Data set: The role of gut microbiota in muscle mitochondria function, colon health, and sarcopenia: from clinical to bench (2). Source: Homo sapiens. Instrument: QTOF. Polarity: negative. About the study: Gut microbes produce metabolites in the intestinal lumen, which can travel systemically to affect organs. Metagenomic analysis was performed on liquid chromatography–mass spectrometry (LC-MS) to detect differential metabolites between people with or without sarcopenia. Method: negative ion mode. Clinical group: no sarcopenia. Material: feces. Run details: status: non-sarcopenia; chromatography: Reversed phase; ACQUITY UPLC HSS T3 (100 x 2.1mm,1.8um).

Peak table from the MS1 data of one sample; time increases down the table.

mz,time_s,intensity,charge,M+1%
437.340,465,1.1e3,-,-
499.327,465,8.9e2,1,44
314.241,465,4.2e2,-,-
293.175,465,4.0e2,-,-
472.312,465,3.8e2,-,-
529.866,465,2.7e2,-,-
436.245,465,1.0e3,-,-
499.916,465,2.9e2,-,-
553.317,466,2.3e2,-,-
449.324,466,4.7e2,-,-
475.305,466,3.7e2,-,-
472.230,467,1.3e3,-,-
493.356,467,1.2e3,1,51
483.240,467,8.7e2,-,-
469.256,467,8.3e2,-,-
548.093,467,8.2e2,-,-
447.274,467,7.8e2,-,-
241.793,467,7.6e2,-,-
510.305,467,7.5e2,-,-
569.162,467,5.4e2,-,-
405.263,467,5.3e2,-,-
283.191,467,2.7e2,-,-
483.287,468,9.3e2,1,35
550.091,468,7.3e2,-,-
421.258,468,6.8e2,-,-
137.892,468,4.7e2,-,-
835.568,468,4.7e2,-,-
551.191,468,4.0e2,-,-
277.769,468,3.3e2,-,-
438.261,468,9.8e2,-,-
445.211,468,7.0e2,-,-
545.240,468,3.6e2,-,-
618.223,469,1.1e3,1,40
555.229,469,8.3e2,-,-
420.251,469,6.6e2,-,-
176.837,469,3.5e2,-,-
511.272,469,7.2e2,-,-
607.199,469,4.1e2,-,-
548.321,469,3.7e2,-,-
634.888,469,3.4e2,-,-
539.305,469,3.2e2,-,-
468.268,469,2.9e2,-,-
770.862,469,2.9e2,-,-
549.288,469,2.8e2,-,-
485.324,470,1.2e3,1,29
377.234,470,4.1e2,-,-
439.266,470,3.5e2,-,-
349.214,470,1.1e3,-,-
376.233,470,9.4e2,-,-
545.314,470,3.8e2,-,-
351.213,470,3.6e2,-,-
499.916,470,3.2e2,-,-
210.949,471,3.1e2,-,-
664.405,471,6.8e2,-,-
512.280,471,3.5e2,-,-
197.962,471,3.3e2,-,-
661.429,472,2.7e2,-,-
259.815,472,2.4e2,-,-
452.264,472,1.4e3,1,28
143.868,473,2.8e2,-,-
227.165,473,1.2e3,-,-
571.223,473,1.2e3,1,34
417.263,473,4.4e2,-,-
145.865,473,3.1e2,-,-
436.192,474,4.4e2,-,-
211.000,474,4.3e2,-,-
569.404,474,3.5e2,-,-
198.907,474,3.3e2,-,-
311.222,474,2.5e2,-,-
270.974,475,3.3e2,-,-
591.205,475,1.5e3,1,47
555.228,475,1.0e3,-,-
669.222,475,8.9e2,-,-
691.130,475,8.5e2,1,50
673.164,475,7.2e2,-,-
315.252,475,6.5e2,-,-
504.332,475,6.0e2,-,-
544.136,475,5.8e2,-,-
493.140,476,1.6e3,1,23
466.121,476,5.9e2,-,-
195.933,476,4.8e2,-,-
430.144,476,4.2e2,-,-
192.958,476,6.3e2,-,-
553.312,476,2.7e2,-,-
408.250,477,7.1e2,-,-
551.197,477,5.6e2,-,-
101.002,477,4.0e2,-,-
473.216,477,4.7e2,-,-
211.946,477,3.3e2,-,-
259.815,478,2.5e2,-,-
485.325,478,1.5e3,1,40
576.213,478,1.2e3,1,39
513.217,478,9.2e2,-,-
515.303,478,8.2e2,-,-
521.298,478,3.7e2,-,-
513.329,478,3.5e2,-,-
519.331,479,2.6e2,-,-
529.211,479,8.2e2,-,-
376.098,479,6.2e2,-,-
454.233,479,5.2e2,-,-
539.189,479,3.8e2,-,-
496.220,479,3.5e2,-,-
198.907,479,2.9e2,-,-
402.149,480,1.6e3,-,-
519.367,480,1.1e3,1,44
134.025,480,9.4e2,-,-
427.210,480,5.2e2,-,-
496.331,480,4.4e2,-,-
464.150,480,1.5e3,1,28
108.045,480,7.6e2,-,-
230.062,480,6.8e2,-,-
162.020,480,5.7e2,-,-
176.837,480,3.1e2,-,-
453.230,481,1.5e3,-,-
201.025,481,5.9e2,-,-
197.764,481,3.5e2,-,-
463.305,481,3.3e2,-,-
160.935,482,3.0e2,-,-
420.251,482,3.4e2,-,-
452.309,483,3.1e2,-,-
608.238,484,4.4e2,-,-
457.307,484,3.9e2,-,-
194.927,484,3.2e2,-,-
650.865,484,2.9e2,-,-
481.351,484,5.9e2,-,-
555.425,484,4.9e2,-,-
178.834,485,2.5e2,-,-
197.906,485,6.1e2,-,-
185.154,486,1.4e3,-,-
245.895,486,8.6e2,-,-
493.291,486,3.1e2,-,-
770.861,486,3.0e2,-,-
281.248,486,2.8e2,-,-
691.363,486,2.7e2,-,-
497.293,487,8.5e2,-,-
539.145,487,7.1e2,-,-
495.366,487,6.8e2,-,-
605.228,487,6.3e2,-,-
513.337,487,3.9e2,-,-
471.325,487,3.8e2,-,-
449.289,487,3.3e2,-,-
183.175,488,4.4e2,-,-
539.355,488,5.3e2,-,-
618.225,488,2.9e2,-,-
499.308,489,1.5e3,1,27
378.248,489,7.9e2,-,-
351.229,489,7.0e2,-,-
496.219,489,5.5e2,-,-
501.257,489,4.1e2,-,-
634.888,489,3.2e2,-,-
540.316,489,3.1e2,-,-
523.238,489,1.6e3,-,-
899.510,489,8.1e2,1,44
536.228,489,7.3e2,-,-
520.264,489,5.8e2,-,-
196.038,489,4.6e2,-,-
117.020,489,3.4e2,-,-
407.279,490,3.4e2,-,-
643.204,491,1.7e3,1,33
629.137,491,1.3e3,1,49
599.317,491,5.3e2,-,-
606.223,491,4.3e2,-,-
610.191,491,3.8e2,-,-
648.163,491,3.6e2,-,-
585.251,492,1.2e3,-,-
570.303,492,9.0e2,1,33
543.284,492,3.5e2,-,-
646.166,492,3.5e2,-,-
567.328,492,4.5e2,-,-
257.212,493,3.5e2,-,-
284.931,493,2.9e2,-,-
241.180,493,7.0e2,-,-
195.933,493,3.8e2,-,-
218.082,494,1.5e3,-,-
523.308,494,5.6e2,-,-
402.149,494,5.4e2,-,-
511.310,494,4.8e2,-,-
389.268,494,2.8e2,-,-
199.171,494,2.8e2,-,-
209.948,494,1.0e3,-,-
255.821,494,3.6e2,-,-
364.938,494,2.9e2,-,-
509.293,495,7.1e2,-,-
650.865,495,3.3e2,-,-
197.962,495,2.9e2,-,-
285.206,495,8.4e2,-,-
473.287,495,7.1e2,-,-
257.819,495,4.0e2,-,-
487.272,495,3.2e2,-,-
60.988,495,3.0e2,-,-
241.793,496,4.6e2,-,-
555.222,496,3.7e2,-,-
449.289,496,3.3e2,-,-
529.867,496,3.1e2,-,-
449.243,496,1.3e3,-,-
552.125,496,1.2e3,-,-
554.122,496,8.6e2,-,-
451.241,496,4.4e2,-,-
511.233,496,4.2e2,-,-
531.201,496,3.9e2,-,-
518.145,496,3.1e2,-,-
216.880,497,9.3e2,-,-
477.320,497,9.3e2,-,-
170.888,497,6.5e2,-,-
493.312,497,4.8e2,-,-
143.869,497,4.1e2,-,-
172.884,497,4.0e2,-,-
573.194,497,8.4e2,1,40
218.877,497,6.6e2,-,-
490.216,497,6.5e2,-,-
821.532,497,5.9e2,-,-
216.853,497,5.5e2,-,-
884.516,497,3.8e2,-,-
488.283,497,2.7e2,-,-
430.146,498,6.0e2,-,-
493.292,498,5.0e2,-,-
493.141,498,1.1e3,1,34
505.277,498,4.7e2,-,-
826.557,499,1.0e3,-,-
422.267,499,9.6e2,-,-
523.362,499,6.1e2,-,-
534.192,499,6.1e2,-,-
101.925,499,3.7e2,-,-
513.335,499,3.6e2,-,-
515.303,500,6.8e2,1,44
850.608,500,5.4e2,1,76
803.541,500,5.2e2,-,-
447.274,500,4.2e2,-,-
871.609,500,9.1e2,1,67
525.377,500,3.1e2,-,-
498.325,501,5.2e2,-,-
475.308,501,4.9e2,-,-
597.177,501,3.8e2,-,-
599.174,501,3.7e2,-,-
473.316,501,1.3e3,-,-
534.266,501,1.1e3,1,55
435.329,501,1.0e3,-,-
474.311,501,9.1e2,-,-
351.229,501,8.4e2,-,-
896.664,501,7.5e2,1,42
895.660,501,7.3e2,-,-
534.302,501,7.1e2,1,56
474.247,501,3.8e2,-,-
500.912,501,3.3e2,-,-
826.609,501,3.1e2,-,-
983.990,501,3.1e2,-,-
532.188,501,3.0e2,-,-
315.253,502,1.7e3,1,23
521.312,502,1.6e3,1,39
171.139,502,1.1e3,-,-
378.249,502,9.1e2,-,-
503.261,502,5.2e2,-,-
550.109,502,3.9e2,-,-
495.301,502,3.9e2,-,-
875.601,502,5.0e2,-,-
494.294,503,5.3e2,-,-
576.213,503,3.9e2,-,-
540.315,503,3.2e2,-,-
496.291,503,2.8e2,-,-
160.842,503,1.7e3,-,-
576.251,503,2.9e2,-,-
243.790,503,2.4e2,-,-
620.435,504,5.0e2,-,-
453.321,504,4.3e2,-,-
495.367,504,3.8e2,-,-
471.325,504,3.1e2,-,-
162.839,504,1.5e3,-,-
229.180,504,4.2e2,-,-
241.793,504,4.0e2,-,-
636.279,504,3.9e2,-,-
183.175,505,2.8e2,-,-
476.274,506,5.9e2,-,-
219.845,506,4.0e2,-,-
471.344,506,3.8e2,-,-
257.819,506,3.5e2,-,-
464.277,507,5.0e2,-,-
197.190,507,3.8e2,-,-
195.932,507,2.7e2,-,-
983.990,507,3.3e2,-,-
527.336,508,6.9e2,1,34
545.207,508,5.6e2,-,-
522.191,509,1.4e3,1,28
549.195,509,1.4e3,1,35
507.244,509,6.9e2,-,-
845.539,509,6.3e2,-,-
197.963,509,3.9e2,-,-
768.861,509,3.8e2,-,-
627.210,509,1.6e3,1,34
552.197,509,3.1e2,-,-
549.251,509,2.4e2,-,-
485.303,510,1.1e3,1,31
512.321,510,1.1e3,-,-
433.331,510,6.6e2,-,-
527.266,511,4.9e2,-,-
159.939,511,3.2e2,-,-
241.181,511,7.8e2,-,-
164.836,511,5.1e2,-,-
515.303,511,3.8e2,-,-
433.295,511,3.5e2,-,-
60.988,511,2.7e2,-,-
455.315,512,4.6e2,-,-
511.307,512,3.8e2,-,-
218.876,512,3.6e2,-,-
295.228,513,3.3e2,-,-
219.977,513,1.5e3,-,-
216.880,513,5.1e2,-,-
504.367,513,4.1e2,-,-
225.926,514,6.8e2,-,-
552.201,514,5.0e2,-,-
627.210,514,3.7e2,-,-
613.143,515,9.7e2,-,-
514.221,515,5.6e2,-,-
537.254,515,3.0e2,-,-
549.193,515,3.3e2,-,-
529.866,516,4.0e2,-,-
60.988,516,3.3e2,-,-
195.933,516,3.1e2,-,-
523.307,516,3.7e2,-,-
216.854,516,3.6e2,-,-
499.308,516,3.2e2,-,-
612.893,516,3.1e2,-,-
243.790,516,2.8e2,-,-
460.282,517,1.6e3,1,29
525.166,517,4.5e2,-,-
209.948,517,1.2e3,-,-
415.280,517,9.8e2,-,-
192.958,517,4.5e2,-,-
201.802,517,4.0e2,-,-
241.793,518,4.6e2,-,-
555.425,518,1.0e3,-,-
495.367,518,3.6e2,-,-
435.248,519,7.6e2,-,-
634.888,519,3.5e2,-,-
451.305,519,3.3e2,-,-
515.302,519,2.8e2,-,-
487.317,519,1.4e3,-,-
511.362,519,1.0e3,1,30
565.334,519,8.8e2,1,41
489.316,519,5.2e2,-,-
448.282,519,5.0e2,-,-
451.341,519,4.5e2,-,-
521.292,520,6.9e2,1,39
449.288,520,3.5e2,-,-
430.145,520,1.7e3,1,30
523.361,520,3.4e2,-,-
537.254,521,1.2e3,-,-
311.108,521,9.1e2,-,-
213.071,521,6.9e2,-,-
927.541,521,4.8e2,-,-
534.279,521,3.9e2,-,-
510.235,521,3.7e2,-,-
550.244,522,5.0e2,-,-
402.150,522,6.2e2,-,-
482.116,522,4.3e2,-,-
611.215,524,1.4e3,1,40
550.291,524,3.4e2,-,-
195.932,524,2.9e2,-,-
201.025,525,5.8e2,-,-
241.793,525,4.4e2,-,-
549.287,526,9.9e2,-,-
479.336,526,7.0e2,-,-
192.957,526,3.5e2,-,-
59.015,526,7.3e2,-,-
101.002,526,4.4e2,-,-
385.259,526,4.1e2,-,-
211.000,526,2.8e2,-,-
271.227,527,1.6e3,-,-
197.190,527,3.8e2,-,-
483.310,528,8.4e2,-,-
495.367,528,4.9e2,-,-
216.880,528,4.2e2,-,-
497.292,528,8.3e2,-,-
513.323,528,6.8e2,-,-
245.895,528,6.8e2,-,-
955.967,528,4.8e2,-,-
512.320,528,4.8e2,-,-
367.157,528,4.4e2,-,-
311.223,528,3.5e2,-,-
770.860,529,3.6e2,-,-
523.363,529,2.8e2,-,-
239.067,529,1.6e3,-,-
136.867,529,3.6e2,-,-
222.952,530,7.1e2,-,-
219.845,530,2.9e2,-,-
197.906,530,5.3e2,-,-
537.323,531,1.2e3,1,36
500.912,531,4.2e2,-,-
333.279,531,3.6e2,-,-
345.264,532,9.6e2,-,-
414.150,532,4.1e2,-,-
209.948,532,1.2e3,-,-
373.273,532,4.8e2,-,-
313.237,532,4.7e2,-,-
386.155,533,8.2e2,-,-
505.351,533,5.1e2,-,-
495.367,533,3.0e2,-,-
576.163,533,1.2e3,1,33
360.104,533,5.8e2,-,-
430.144,533,3.7e2,-,-
295.227,534,8.4e2,-,-
